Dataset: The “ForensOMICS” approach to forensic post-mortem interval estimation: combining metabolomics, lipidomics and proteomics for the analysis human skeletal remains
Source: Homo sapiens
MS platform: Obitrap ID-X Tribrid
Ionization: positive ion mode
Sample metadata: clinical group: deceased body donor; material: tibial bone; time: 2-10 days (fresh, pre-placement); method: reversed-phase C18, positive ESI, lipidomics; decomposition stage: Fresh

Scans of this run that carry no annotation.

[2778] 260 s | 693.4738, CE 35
89.060/138
133.085/93
185.835/77
329.854/88
423.652/74
628.772/88
638.819/88
693.477/999

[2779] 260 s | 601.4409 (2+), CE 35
117.091/183
133.086/999
173.455/655
173.465/528
177.112/395
185.553/71
186.066/74
195.622/78
199.125/90
221.139/311
229.651/93
248.187/76
252.853/87
265.164/114
285.100/91
306.072/84
313.310/183
315.940/100
321.275/87
353.218/187
357.337/130
416.259/146
593.431/128
601.446/916
767.469/104
921.933/88
965.721/100
1052.763/130

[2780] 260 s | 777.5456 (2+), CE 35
131.070/130
133.086/999
147.356/334
147.365/140
147.376/164
173.459/775
177.112/675
184.074/595
199.125/130
221.139/329
285.009/200
299.062/282
313.310/125
355.070/261
356.071/122
357.067/336
357.338/140
359.029/152
360.029/144
361.027/126
371.102/177
408.686/122
479.613/120
691.847/121
759.570/166
1137.666/156
1248.759/127
1477.008/115

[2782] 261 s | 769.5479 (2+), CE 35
131.070/57
133.086/999
134.089/81
173.455/291
173.465/297
175.097/98
177.112/453
221.138/291
251.665/66
283.175/112
341.342/172
353.217/88
368.366/56
385.369/110
480.343/62
561.540/60
761.037/73
761.535/126
769.544/253
828.512/64
917.569/67
943.561/78
945.366/59
960.594/85
1048.650/83
1124.821/84
1256.884/61
1481.488/74

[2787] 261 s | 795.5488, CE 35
91.062/36
94.095/37
95.085/62
101.874/41
105.870/41
109.101/90
111.915/54
120.857/61
125.908/57
170.118/71
184.074/79
333.302/70
340.942/72
359.652/77
367.138/72
467.378/73
491.651/72
721.490/80
795.546/999

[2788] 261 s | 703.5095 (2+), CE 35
128.450/60
129.749/54
132.256/59
133.086/663
136.105/66
136.324/71
142.347/60
142.442/65
151.318/71
155.100/102
173.459/999
177.113/292
188.208/72
199.126/156
221.139/119
284.272/74
300.797/82
315.693/92
449.075/91
494.372/77
516.911/89
682.828/88

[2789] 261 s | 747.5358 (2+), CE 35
131.070/115
133.086/999
147.001/49
173.453/209
173.463/659
177.112/605
191.988/56
199.125/83
221.139/213
264.877/65
265.165/77
297.398/68
341.343/113
353.217/71
385.368/98
440.120/71
730.536/87
739.516/81
747.546/325
1005.631/79
1048.641/92
1092.686/82
1169.857/102
1213.879/91
1257.918/113
1300.932/92

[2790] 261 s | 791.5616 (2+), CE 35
133.086/993
134.089/70
137.479/71
139.448/60
173.453/275
173.463/999
177.112/424
184.073/84
221.139/195
265.165/98
333.777/97
341.343/146
355.190/82
359.504/87
385.369/97
397.244/117
559.720/98
635.039/86
783.551/186
791.570/291
971.055/97
1250.271/98

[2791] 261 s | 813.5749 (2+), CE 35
142.295/58
151.784/57
173.461/999
177.112/430
184.074/81
188.027/79
221.139/316
233.142/80
341.342/112
353.217/81
385.368/96
385.701/85
397.244/100
398.295/80
432.171/80
438.121/76
452.965/72
553.592/88
674.603/82
734.083/82
805.563/143
813.576/423
1136.692/107
1500.842/80

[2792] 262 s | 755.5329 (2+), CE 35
131.070/102
133.086/999
147.341/105
147.351/226
147.361/283
147.371/152
147.381/119
153.424/86
161.873/85
173.461/759
176.523/89
177.112/428
178.543/83
183.844/85
199.126/169
211.256/90
211.393/103
216.470/100
221.139/297
313.310/119
353.217/137
357.337/180
505.496/123
731.250/128
755.539/310
836.042/139
1228.875/128
1308.061/114

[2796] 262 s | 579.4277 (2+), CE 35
107.040/53
107.176/61
109.421/48
117.091/142
119.353/58
124.485/61
131.070/77
131.875/56
133.086/999
144.608/62
153.034/61
169.393/64
173.452/171
173.461/873
175.097/131
177.112/536
179.064/81
182.909/77
207.638/74
207.669/83
221.138/304
248.076/78
313.311/139
356.198/94
463.198/89
494.303/91
561.451/259
783.521/97

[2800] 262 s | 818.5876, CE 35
89.060/61
125.000/73
133.086/44
184.074/999
293.210/33
730.495/31
784.586/74
800.597/40
818.595/359

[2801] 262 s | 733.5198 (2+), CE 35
133.086/883
139.225/52
160.482/56
161.809/64
169.754/67
173.459/999
177.112/454
199.125/105
221.139/171
258.673/85
269.568/69
283.176/101
313.310/124
314.176/74
331.573/102
346.382/81
348.892/80
357.337/123
375.316/77
456.137/92
725.510/139
1104.661/82
1229.887/140

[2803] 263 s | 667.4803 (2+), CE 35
133.086/571
173.461/999
177.112/335
209.022/59
221.139/59
265.164/81
283.670/73
293.211/91
294.215/90
326.088/62
339.291/207
340.294/104
342.281/60
353.217/86
466.191/66
493.391/120
505.390/80
533.419/114
601.529/60
605.476/83
615.497/84
632.497/219
633.506/110
708.504/61
708.788/65
1096.788/102
1141.825/69
1171.642/64

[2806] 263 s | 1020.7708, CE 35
101.924/317
103.934/274
105.070/417
109.101/519
118.847/367
145.093/420
180.150/450
256.293/559
390.360/576
422.242/534
551.622/641
603.462/999

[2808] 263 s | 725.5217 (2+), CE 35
124.081/45
131.071/58
133.086/999
135.546/43
173.462/548
175.097/96
177.112/550
192.309/56
199.126/76
221.139/268
229.652/66
243.152/74
269.800/57
271.506/63
283.175/58
309.191/94
335.905/63
341.342/158
353.218/88
356.652/66
377.806/64
385.369/130
503.304/65
717.510/107
725.525/87
828.521/78
1004.622/99
1053.555/75

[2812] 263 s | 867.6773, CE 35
93.070/534
95.085/999
97.101/265
101.897/335
106.920/281
107.085/541
109.101/965
117.091/306
119.086/350
121.101/400
131.086/323
133.101/325
135.117/676
145.101/468
176.794/372
227.128/774
243.756/419
330.064/486
339.290/743
493.388/963
516.091/533
577.370/782
589.481/728
750.969/489
858.586/523

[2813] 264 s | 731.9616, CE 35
87.045/245
89.060/999
118.894/61
131.071/81
133.087/712
177.114/249
184.074/111
221.139/86
283.177/81
373.191/78
508.412/76
595.163/68
639.390/68

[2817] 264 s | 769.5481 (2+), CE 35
131.070/94
133.086/999
155.099/69
173.456/366
173.466/122
175.097/65
177.112/545
199.125/116
221.139/274
243.152/78
265.165/72
283.176/94
309.190/61
341.343/166
385.370/123
769.540/191
872.542/62
916.569/69
960.599/112
1080.803/73
1092.675/75
1136.705/65
1168.852/58
1213.874/81
1256.903/60
1257.906/100
1301.918/63
1476.494/62

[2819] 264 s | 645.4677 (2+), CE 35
117.091/158
124.080/60
131.070/61
133.086/999
134.089/92
155.099/70
173.458/325
177.112/535
178.115/77
199.125/106
221.138/289
243.152/56
283.175/88
309.190/78
313.309/90
314.313/71
353.218/69
357.337/56
557.381/90
558.383/401
611.469/82
628.463/145
740.467/78
812.487/68
872.540/65
873.545/106
965.716/84
1053.773/60

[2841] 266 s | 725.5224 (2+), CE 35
131.070/58
133.086/999
173.457/558
173.466/141
175.097/67
177.112/522
199.126/158
219.123/73
221.139/270
229.652/77
303.253/65
309.190/73
341.342/125
353.219/72
385.370/64
397.245/61
441.270/59
717.006/66
717.508/76
725.522/88
872.545/86
873.545/56
960.601/57
1004.623/68
1080.795/77
1168.849/77
1169.859/58
1300.926/68

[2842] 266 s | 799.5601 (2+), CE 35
133.086/380
173.456/317
173.465/142
177.112/214
184.073/511
199.125/55
221.138/123
258.355/42
265.164/70
283.174/55
313.310/65
339.289/40
351.803/39
353.218/46
357.337/76
468.370/52
543.330/39
557.815/39
631.493/44
746.569/48
791.549/70
799.568/999
1048.649/42
1140.822/43
1181.733/47
1200.142/40
1229.886/43
1427.141/42

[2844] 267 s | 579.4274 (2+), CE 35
117.091/127
131.070/93
133.086/999
173.457/541
177.112/531
199.125/134
221.139/320
229.652/111
265.164/71
277.216/104
301.518/68
309.192/93
313.311/131
351.253/87
353.216/96
357.337/88
397.244/69
450.277/145
561.452/608
562.456/98
635.386/104
679.413/80
696.439/96
740.463/97
784.491/79
920.690/75
921.695/82
965.723/69

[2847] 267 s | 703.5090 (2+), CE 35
131.070/56
133.086/999
134.089/53
149.607/59
173.461/783
177.112/480
178.116/65
184.977/62
185.275/59
199.126/134
207.639/75
221.139/320
243.151/81
265.165/53
385.368/92
386.374/71
397.243/100
468.378/72
508.406/72
686.514/123
695.500/82
752.120/68
784.489/114
960.596/102
1081.793/86
1125.827/82
1149.690/73
1212.871/93

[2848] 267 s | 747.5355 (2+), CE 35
131.071/90
133.086/999
157.086/75
173.455/572
173.465/448
175.097/107
177.084/82
177.112/414
178.429/66
179.595/63
198.421/75
199.125/71
203.004/77
204.430/75
221.138/279
228.526/71
258.492/86
288.570/88
309.192/110
341.342/154
385.368/119
557.978/98
739.016/113
960.599/87
1212.871/143
1257.890/106
1476.461/96

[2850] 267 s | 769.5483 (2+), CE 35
133.086/999
173.458/731
173.467/133
175.097/76
177.112/508
199.126/109
221.139/251
221.641/72
243.151/71
265.165/112
309.191/115
341.343/157
353.217/91
365.978/71
385.368/165
397.246/107
482.447/71
608.442/77
618.385/75
761.032/114
761.536/195
769.546/250
869.075/80
960.586/71
1004.615/116
1037.774/94
1136.704/96
1331.214/78

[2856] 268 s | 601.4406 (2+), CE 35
117.091/112
133.086/999
134.089/127
173.455/305
173.464/316
175.096/56
177.112/446
178.116/57
199.126/86
221.139/217
221.640/77
222.142/97
239.150/63
243.654/60
265.164/75
283.176/85
313.310/117
353.217/62
383.332/193
416.257/62
417.260/76
635.380/70
653.418/75
784.493/58
785.496/72
829.525/65
921.693/58
965.721/116

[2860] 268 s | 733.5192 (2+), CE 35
131.070/55
133.086/999
134.089/111
173.455/387
173.465/228
175.097/56
177.113/410
178.117/70
199.125/54
221.139/189
222.142/61
243.654/65
283.176/91
313.311/99
353.220/83
357.338/118
358.339/65
395.281/90
419.827/54
452.309/62
471.754/54
545.421/64
620.049/61
703.333/56
726.011/82
873.550/69
1075.645/52
1141.825/110

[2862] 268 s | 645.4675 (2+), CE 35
117.091/158
133.086/999
134.089/138
173.453/158
173.462/476
177.112/538
178.116/98
199.627/85
221.138/274
232.316/74
283.174/71
309.190/146
313.310/127
315.951/75
327.199/84
357.337/126
437.821/69
501.236/72
503.308/82
558.381/106
684.370/89
902.921/98
917.564/104
971.432/78
1009.747/124
1053.770/89
1072.515/95
1097.795/92

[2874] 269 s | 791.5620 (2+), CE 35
133.086/999
171.478/127
173.455/844
173.464/859
177.112/563
221.138/229
267.886/119
359.842/136
370.150/134
385.369/121
476.591/130
502.285/124
612.135/114
783.040/177
784.700/128

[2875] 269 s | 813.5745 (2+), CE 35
140.774/192
147.330/173
147.340/204
147.350/572
147.362/696
147.370/299
152.457/159
173.454/422
173.464/999
177.112/644
179.971/193
221.138/400
227.128/393
231.219/254
277.216/297
290.648/211
296.168/206
322.472/197
330.345/225
341.344/297
349.998/249
371.680/223
405.702/228
483.370/392
555.487/223
698.105/223
813.576/483

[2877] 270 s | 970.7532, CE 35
102.926/158
105.070/188
107.086/441
108.973/155
109.101/215
119.086/244
121.101/253
133.086/298
177.112/233
185.928/247
203.854/238
209.783/225
230.212/268
277.217/331
313.276/300
463.390/265
614.235/338
665.431/323
952.829/309
970.751/999

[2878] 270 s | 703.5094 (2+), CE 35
131.070/77
133.086/936
137.888/74
160.940/81
163.614/80
170.934/72
173.458/999
173.467/171
174.933/64
177.112/490
221.139/279
293.320/87
309.190/101
325.147/77
333.781/95
341.343/126
375.693/88
385.369/101
398.213/82
407.798/82
468.378/91
508.412/84
522.259/84
1169.853/95
1295.386/98

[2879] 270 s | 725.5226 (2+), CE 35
133.086/867
173.459/999
175.096/57
177.112/383
178.116/91
199.126/142
211.227/62
221.139/243
225.379/55
251.664/69
265.165/72
298.760/51
309.192/81
341.343/116
352.089/60
353.217/62
385.368/95
397.244/77
496.124/61
522.593/60
725.523/67
763.081/66
828.519/82
960.591/98
971.287/60
993.753/66
1004.618/80
1080.797/85

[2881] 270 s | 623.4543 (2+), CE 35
117.091/183
133.086/999
147.335/91
147.345/123
147.356/246
147.365/234
147.374/136
155.099/91
173.458/648
175.097/91
177.112/579
178.115/110
221.139/204
229.652/96
231.974/95
265.165/116
293.212/222
309.191/122
313.310/156
353.219/112
357.338/124
396.102/94
561.452/186
605.477/244
740.464/100
802.940/99
871.008/102
964.717/132

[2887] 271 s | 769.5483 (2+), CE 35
133.086/999
134.090/53
147.354/94
155.099/62
173.457/212
177.112/506
199.125/114
221.139/274
227.128/52
243.152/83
265.165/83
283.176/57
309.191/60
327.201/54
341.342/155
353.218/52
385.369/72
386.373/56
397.243/62
546.462/65
761.033/68
761.537/80
769.547/198
1048.647/90
1212.870/77
1213.874/96
1256.904/57
1257.905/68

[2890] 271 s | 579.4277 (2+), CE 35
117.091/136
133.086/999
173.454/199
173.464/392
175.097/75
177.112/634
179.143/128
199.125/166
221.139/304
221.640/110
239.150/100
265.166/80
283.176/109
285.243/76
313.310/134
357.336/104
397.244/81
450.277/94
561.452/520
562.456/131
570.915/99
591.358/81
679.411/157
696.441/83
723.438/100
740.466/77
920.688/95
965.714/76

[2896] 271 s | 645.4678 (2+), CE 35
647.487/999

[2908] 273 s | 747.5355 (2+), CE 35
131.071/85
133.086/999
173.456/464
173.465/199
175.097/75
177.112/438
199.125/114
221.139/148
243.152/97
265.165/60
297.316/60
309.191/83
310.195/55
341.343/157
353.218/58
385.369/101
604.374/60
730.541/138
739.521/121
811.495/54
960.594/54
988.594/72
1048.653/72
1168.848/61
1212.885/90
1213.875/97
1249.052/58
1256.893/76

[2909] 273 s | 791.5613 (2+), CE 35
133.086/999
134.090/74
144.418/58
146.207/57
149.862/48
167.935/51
172.053/53
173.456/636
173.466/233
175.097/78
177.112/415
188.235/57
219.122/74
221.139/204
225.537/66
265.164/93
283.270/69
341.342/117
385.368/72
392.062/77
954.963/83
1080.791/76
1300.930/107
1517.684/74

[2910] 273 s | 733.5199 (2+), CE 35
133.086/999
134.090/72
139.056/54
161.118/77
173.459/891
175.806/58
177.112/460
199.126/140
221.139/215
229.653/54
265.165/66
273.677/56
309.192/87
313.311/156
336.209/61
353.221/73
357.338/84
395.278/243
451.305/79
548.340/57
602.233/62
828.514/71
960.599/81
1096.807/93
1114.148/70
1140.815/79
1295.729/71
1317.948/73

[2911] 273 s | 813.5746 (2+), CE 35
141.624/128
153.968/143
173.060/135
173.455/999
173.465/808
177.112/986
177.897/153
198.280/153
199.126/270
204.216/154
221.139/356
227.128/205
229.651/204
247.503/174
251.665/162
255.290/157
265.165/175
331.502/173
379.697/171
385.368/181
476.010/167
483.369/368
484.372/207
813.577/839
1168.861/213
1186.204/229
1389.986/265
1441.490/226

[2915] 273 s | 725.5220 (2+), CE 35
133.086/999
173.458/780
175.096/69
177.112/402
199.126/88
221.139/218
229.652/66
231.021/75
243.151/84
272.670/69
283.175/120
297.313/74
309.191/69
341.343/202
353.217/96
385.370/140
537.642/69
617.370/81
717.512/93
725.522/173
760.701/71
872.547/95
960.596/105
1080.797/78
1103.559/74
1124.828/86
1136.686/79
1212.873/129

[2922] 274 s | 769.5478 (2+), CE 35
131.071/72
133.086/645
135.904/68
144.354/75
144.648/57
154.680/62
173.460/999
177.112/463
199.125/222
216.108/81
220.228/73
221.138/200
246.371/75
309.192/93
341.342/174
541.807/81
761.534/118
769.544/208
1128.663/86
1301.939/92

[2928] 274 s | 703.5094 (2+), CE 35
131.865/72
133.086/794
134.363/76
173.453/295
173.463/999
177.112/504
188.741/109
194.372/99
217.778/89
221.029/92
221.138/150
243.152/97
283.004/101
283.078/90
283.174/135
294.268/97
335.909/90
341.342/132
362.518/100
385.368/142
459.822/122
626.918/108
871.229/122
899.527/142
1169.861/120
1307.954/116
1308.139/106

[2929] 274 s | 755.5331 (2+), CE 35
129.820/86
131.071/96
133.086/999
136.392/56
145.317/72
152.841/64
161.119/70
166.510/68
173.455/619
173.465/406
173.907/68
177.112/295
221.138/209
262.722/79
265.167/84
313.310/124
328.185/99
493.392/125
533.420/107
686.469/94
747.013/117
755.535/251
896.641/106
1008.750/100
1180.019/93
1393.082/109

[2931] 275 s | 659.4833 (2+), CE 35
117.091/106
122.609/66
125.671/60
129.710/60
133.086/710
134.089/119
138.964/69
173.461/999
177.112/398
178.116/108
195.684/87
199.126/104
202.906/75
221.139/184
224.038/87
291.839/87
292.764/89
298.904/87
310.881/88
341.342/125
341.633/80
643.494/126
651.471/127
874.750/112
1172.288/103

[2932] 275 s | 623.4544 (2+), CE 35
116.066/101
119.093/124
125.384/121
128.346/98
133.086/999
137.266/116
147.332/131
147.342/188
147.351/402
147.362/407
147.373/169
147.380/108
173.454/360
173.464/635
177.112/371
180.316/144
201.753/136
221.139/170
274.657/136
335.259/163
440.333/150
455.993/160
531.456/148
644.051/165
856.158/182
991.456/161
1049.357/155

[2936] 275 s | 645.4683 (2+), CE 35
117.091/100
131.070/79
133.086/999
134.089/139
164.105/60
173.458/523
177.112/303
178.116/69
199.126/140
221.138/245
221.640/67
222.141/61
309.192/82
313.311/111
353.219/104
357.338/69
445.721/57
516.816/72
566.797/69
681.033/61
784.493/65
828.524/60
856.512/82
965.717/130
1009.741/93
1053.769/73
1054.768/105
1197.423/65

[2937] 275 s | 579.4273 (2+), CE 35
117.091/106
124.081/59
133.086/999
173.454/361
173.464/558
177.112/429
180.036/59
180.214/65
199.125/168
221.139/202
232.862/65
234.669/64
251.665/74
265.165/82
283.175/115
313.310/101
338.622/69
450.276/107
479.800/83
499.954/65
561.453/100
591.365/84
615.114/74
679.412/100
723.443/88
921.698/107
1017.718/75
1021.500/79

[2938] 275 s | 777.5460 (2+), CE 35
133.086/999
134.089/89
147.343/80
147.353/207
147.362/114
147.373/95
173.459/536
177.112/493
184.074/133
199.126/155
208.539/80
221.139/205
243.152/84
265.165/97
309.192/81
313.311/163
325.657/77
353.218/90
357.337/203
661.904/92
668.064/98
723.445/90
760.539/92
795.156/95
960.596/96
961.591/81
1273.899/120
1317.927/87
